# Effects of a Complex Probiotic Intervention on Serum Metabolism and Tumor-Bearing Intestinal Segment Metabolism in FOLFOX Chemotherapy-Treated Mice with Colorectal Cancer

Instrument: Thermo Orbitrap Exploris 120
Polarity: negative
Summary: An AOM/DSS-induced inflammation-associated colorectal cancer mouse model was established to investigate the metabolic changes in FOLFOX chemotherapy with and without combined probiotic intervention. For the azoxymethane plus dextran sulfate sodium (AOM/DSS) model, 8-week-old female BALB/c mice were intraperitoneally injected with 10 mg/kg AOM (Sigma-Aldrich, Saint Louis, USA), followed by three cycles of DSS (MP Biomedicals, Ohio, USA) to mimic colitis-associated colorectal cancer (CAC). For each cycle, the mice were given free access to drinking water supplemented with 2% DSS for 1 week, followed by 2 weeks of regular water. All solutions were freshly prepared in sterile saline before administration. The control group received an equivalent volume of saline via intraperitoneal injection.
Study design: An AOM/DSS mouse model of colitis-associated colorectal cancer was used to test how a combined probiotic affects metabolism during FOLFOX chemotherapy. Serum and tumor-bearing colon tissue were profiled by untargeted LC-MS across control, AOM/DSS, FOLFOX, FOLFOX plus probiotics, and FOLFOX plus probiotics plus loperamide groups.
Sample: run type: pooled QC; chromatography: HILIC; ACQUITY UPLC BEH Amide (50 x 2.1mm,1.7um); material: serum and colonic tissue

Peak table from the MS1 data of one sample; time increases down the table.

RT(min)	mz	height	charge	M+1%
1.73	374.074	9.3e5	-	-
1.73	605.319	8.9e5	1	38
1.73	177.040	5.6e5	-	-
1.73	155.020	4.4e5	-	-
1.73	392.181	4.0e5	-	-
1.73	516.343	3.1e5	-	-
1.73	750.539	2.3e5	-	-
1.73	86.024	2.2e5	-	-
1.73	239.059	1.5e5	-	-
1.74	626.344	1.2e6	1	39
1.74	361.124	1.0e6	1	16
1.74	146.027	8.8e5	-	-
1.74	540.323	8.7e5	-	-
1.74	516.303	5.9e5	-	-
1.74	733.547	5.7e5	1	45
1.74	138.055	5.0e5	-	-
1.74	162.022	4.6e5	-	-
1.74	371.242	4.4e5	-	-
1.74	1166.875	2.6e5	-	-
1.74	455.176	2.6e5	-	-
1.74	606.373	2.4e5	-	-
1.74	224.032	2.4e5	-	-
1.74	411.106	2.1e5	-	-
1.74	161.045	2.0e5	-	-
1.74	97.040	1.9e5	-	-
1.74	646.367	1.7e5	-	-
1.74	929.514	1.7e5	-	-
1.74	644.355	1.5e5	-	-
1.75	148.007	2.0e6	-	-
1.75	130.014	1.1e6	-	-
1.75	905.515	9.8e5	1	52
1.75	869.551	8.4e5	1	43
1.75	478.328	6.3e5	1	35
1.75	742.384	5.8e5	-	-
1.75	563.248	5.5e5	-	-
1.75	515.308	4.5e5	-	-
1.75	549.290	3.7e5	-	-
1.75	1007.643	3.7e5	-	-
1.75	756.400	3.5e5	-	-
1.75	969.663	3.0e5	-	-
1.75	565.265	3.0e5	-	-
1.75	536.229	2.9e5	-	-
1.75	893.550	2.6e5	-	-
1.75	566.343	2.6e5	-	-
1.75	641.352	2.4e5	-	-
1.75	642.358	2.3e5	-	-
1.75	552.364	2.1e5	-	-
1.75	183.027	2.1e5	-	-
1.75	74.024	2.1e5	-	-
1.75	607.334	2.0e5	-	-
1.75	340.059	1.8e5	-	-
1.75	666.469	1.6e5	-	-
1.75	365.013	1.6e5	-	-
1.75	120.012	1.6e5	-	-
1.77	528.308	1.2e6	1	29
1.77	526.294	1.2e6	-	-
1.77	476.312	1.0e6	1	32
1.77	740.369	1.0e6	1	38
1.77	656.337	1.0e6	1	28
1.77	547.274	7.0e5	-	-
1.77	727.411	6.6e5	1	36
1.77	527.310	6.5e5	-	-
1.77	562.349	5.2e5	1	44
1.77	577.359	4.5e5	-	-
1.77	1005.627	4.4e5	-	-
1.77	967.648	4.4e5	1	52
1.77	520.256	3.8e5	-	-
1.77	867.536	3.6e5	1	56
1.77	620.352	3.5e5	-	-
1.77	953.633	3.3e5	-	-
1.77	562.290	3.3e5	-	-
1.77	951.616	3.2e5	-	-
1.77	254.220	2.4e5	-	-
1.77	636.325	1.9e5	-	-
1.77	364.123	1.5e5	-	-
1.78	725.396	1.5e6	1	37
1.78	486.297	1.4e6	1	28
1.78	560.273	8.9e5	1	32
1.78	581.363	7.8e5	-	-
1.78	907.529	6.5e5	1	61
1.78	546.316	5.9e5	1	38
1.78	485.090	5.5e5	-	-
1.78	581.320	4.2e5	-	-
1.78	949.599	4.2e5	-	-
1.78	434.237	3.5e5	-	-
1.78	655.355	3.4e5	-	-
1.78	947.583	3.3e5	-	-
1.78	104.034	2.2e5	-	-
1.78	989.594	2.1e5	-	-
1.78	474.296	2.0e5	-	-
1.78	306.251	1.5e5	-	-
1.79	544.300	1.4e6	1	32
1.79	909.545	1.4e6	1	62
1.79	653.340	6.1e5	-	-
1.79	423.154	4.3e5	-	-
1.79	983.641	3.8e5	1	64
1.79	640.344	3.8e5	-	-
1.79	987.580	3.4e5	-	-
1.79	95.025	3.2e5	-	-
1.79	939.618	3.1e5	-	-
1.79	562.222	3.0e5	-	-
1.79	620.285	2.3e5	-	-
1.79	388.178	2.3e5	-	-
1.79	638.438	2.1e5	-	-
1.79	843.536	2.0e5	-	-
1.79	166.061	2.0e5	-	-
1.79	118.014	1.8e5	-	-
1.79	206.020	1.6e5	-	-
1.80	525.292	1.4e6	-	-
1.80	98.395	1.2e6	-	-
1.80	993.618	1.1e6	1	69
1.80	293.175	1.1e6	1	25
1.80	473.115	1.0e6	-	-
1.80	915.620	9.7e5	1	42
1.80	979.599	9.1e5	1	40
1.80	386.074	8.0e5	-	-
1.80	134.047	7.5e5	-	-
1.80	109.040	6.8e5	-	-
1.80	290.051	6.1e5	-	-
1.80	98.506	5.7e5	-	-
1.80	111.947	5.5e5	-	-
1.80	693.381	5.1e5	-	-
1.80	275.022	5.1e5	-	-
1.80	981.627	4.9e5	-	-
1.80	392.118	4.2e5	-	-
1.80	963.571	4.0e5	-	-
1.80	112.040	3.0e5	-	-
1.80	347.108	3.0e5	-	-
1.80	914.602	2.9e5	-	-
1.80	965.584	2.1e5	-	-
1.80	149.045	2.1e5	-	-
1.80	360.158	2.0e5	-	-
1.80	115.575	1.9e5	-	-
1.80	225.016	1.6e5	-	-
1.80	455.112	1.5e5	-	-
1.80	133.050	1.5e5	-	-
1.81	977.586	1.8e6	1	52
1.81	517.281	1.4e6	-	-
1.81	180.999	1.3e6	-	-
1.81	923.585	1.0e6	1	46
1.81	777.381	1.0e6	1	48
1.81	190.017	8.6e5	-	-
1.81	488.089	6.1e5	-	-
1.81	144.030	5.6e5	-	-
1.81	502.291	4.6e5	-	-
1.81	871.527	4.5e5	-	-
1.81	243.134	4.0e5	-	-
1.81	596.285	4.0e5	-	-
1.81	484.280	3.2e5	-	-
1.81	212.021	3.0e5	-	-
1.81	536.334	2.9e5	-	-
1.81	402.042	2.9e5	-	-
1.81	636.422	2.7e5	-	-
1.81	311.167	2.4e5	-	-
1.81	87.020	2.1e5	-	-
1.81	523.276	2.1e5	-	-
1.81	219.174	2.0e5	-	-
1.81	201.112	1.8e5	-	-
1.81	99.021	1.8e5	-	-
1.81	356.170	1.8e5	-	-
1.81	113.035	1.6e5	-	-
1.81	294.077	1.5e5	-	-
1.82	499.277	1.6e6	-	-
1.82	448.281	1.6e6	1	24
1.82	534.258	8.9e5	-	-
1.82	855.499	6.3e5	1	53
1.82	205.028	5.9e5	-	-
1.82	652.309	5.7e5	-	-
1.82	115.003	5.4e5	-	-
1.82	921.567	4.0e5	1	64
1.82	72.993	3.6e5	-	-
1.82	169.061	3.6e5	-	-
1.82	937.557	3.0e5	-	-
1.82	179.031	2.7e5	-	-
1.82	536.206	2.6e5	-	-
1.82	961.565	2.4e5	-	-
1.82	458.265	2.4e5	-	-
1.82	109.071	2.0e5	-	-
1.82	227.066	2.0e5	-	-
1.82	510.213	1.7e5	-	-
1.83	616.344	1.7e6	1	33
1.83	897.570	1.6e6	1	48
1.83	518.284	1.4e6	1	29
1.83	699.381	1.3e6	1	28
1.83	193.001	1.1e6	-	-
1.83	838.556	9.7e5	1	55
1.83	602.330	6.3e5	-	-
1.83	289.067	5.0e5	-	-
1.83	627.323	4.7e5	-	-
1.83	832.507	4.5e5	-	-
1.83	931.610	3.9e5	1	63
1.83	241.046	2.3e5	-	-
1.83	160.040	2.0e5	-	-
1.83	272.070	2.0e5	-	-
1.83	149.996	1.8e5	-	-
1.83	329.247	1.6e5	-	-
1.84	224.067	1.3e6	-	-
1.84	196.001	1.2e6	-	-
1.84	608.391	7.4e5	1	31
1.84	806.493	6.7e5	-	-
